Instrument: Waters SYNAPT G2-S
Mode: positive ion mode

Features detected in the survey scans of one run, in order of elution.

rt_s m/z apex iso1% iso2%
622 207.034 2.8e2 - -
622 125.059 2.7e2 - -
623 159.116 3.2e2 - -
624 137.025 2.7e2 - -
625 199.179 2.8e2 - -
625 174.127 2.7e2 - -
625 159.119 2.5e2 - -
625 105.034 4.0e2 - -
625 91.055 3.5e2 - -
625 266.151 3.5e2 - -
625 119.085 3.9e2 15 -
625 199.182 3.2e2 - -
625 117.070 2.8e2 - -
625 159.116 4.0e2 - -
625 355.069 3.7e2 - -
625 280.095 3.0e2 - -
625 207.033 2.5e2 - -
626 72.045 2.4e2 - -
626 283.241 3.0e2 - -
626 220.179 2.6e2 - -
626 163.075 3.7e2 - -
627 503.111 3.8e2 - -
627 117.070 3.2e2 - -
627 203.180 3.7e2 - -
627 251.122 2.8e2 - -
627 221.155 2.7e2 - -
627 203.142 2.4e2 - -
627 199.180 2.7e2 - -
628 235.168 3.6e2 - -
629 159.115 3.9e2 20 -
629 169.088 2.7e2 - -
629 121.064 2.5e2 - -
629 158.096 2.5e2 - -
629 187.125 3.4e2 - -
630 91.055 2.5e2 - -
630 429.089 4.4e2 - -
630 89.071 2.5e2 - -
630 503.106 3.6e2 - -
630 199.181 2.7e2 - -
630 163.041 2.5e2 - -
630 504.108 2.7e2 - -
630 162.101 2.5e2 - -
631 199.183 2.6e2 - -
631 179.063 3.9e2 - -
632 122.060 3.9e2 - -
632 159.119 2.9e2 - -
632 119.086 2.9e2 - -
633 280.097 3.2e2 - -
633 183.100 3.5e2 - -
633 133.065 3.0e2 - -
633 117.070 3.0e2 - -
633 355.070 3.9e2 - -
633 179.065 3.8e2 16 -
633 121.067 3.1e2 - -
633 89.072 2.5e2 - -
634 199.180 3.1e2 - -
634 220.111 2.4e2 - -
634 220.178 4.2e2 - -
634 503.101 2.9e2 - -
636 187.128 2.5e2 - -
636 130.033 3.2e2 - -
636 159.113 2.5e2 - -
636 91.055 2.8e2 - -
637 220.180 2.8e2 - -
637 109.101 2.5e2 - -
638 122.061 4.0e2 - -
638 131.085 3.0e2 - -
638 163.112 2.7e2 - -
638 89.072 2.8e2 - -
638 519.138 3.3e2 - -
638 117.071 3.1e2 - -
638 79.054 2.8e2 - -
639 133.064 2.8e2 - -
639 445.115 2.4e2 - -
639 119.086 2.9e2 - -
640 199.182 3.7e2 - -
640 158.097 2.7e2 - -
640 187.129 2.4e2 - -
640 504.107 3.6e2 - -
640 122.063 4.1e2 - -
640 280.096 3.3e2 - -
640 203.144 2.6e2 - -
641 282.051 2.4e2 - -
641 159.114 2.8e2 - -
641 203.085 2.5e2 - -
641 117.071 2.9e2 - -
641 131.086 4.2e2 - -
641 503.111 3.8e2 - -
642 163.075 3.7e2 - -
642 174.128 3.0e2 - -
642 207.033 2.4e2 - -
643 133.065 3.5e2 - -
643 266.148 2.9e2 - -
643 125.060 2.4e2 - -
644 503.106 3.4e2 - -
644 158.095 2.6e2 - -
644 179.064 3.3e2 - -
644 121.065 2.8e2 - -
644 179.063 3.6e2 - -
644 79.055 3.3e2 - -
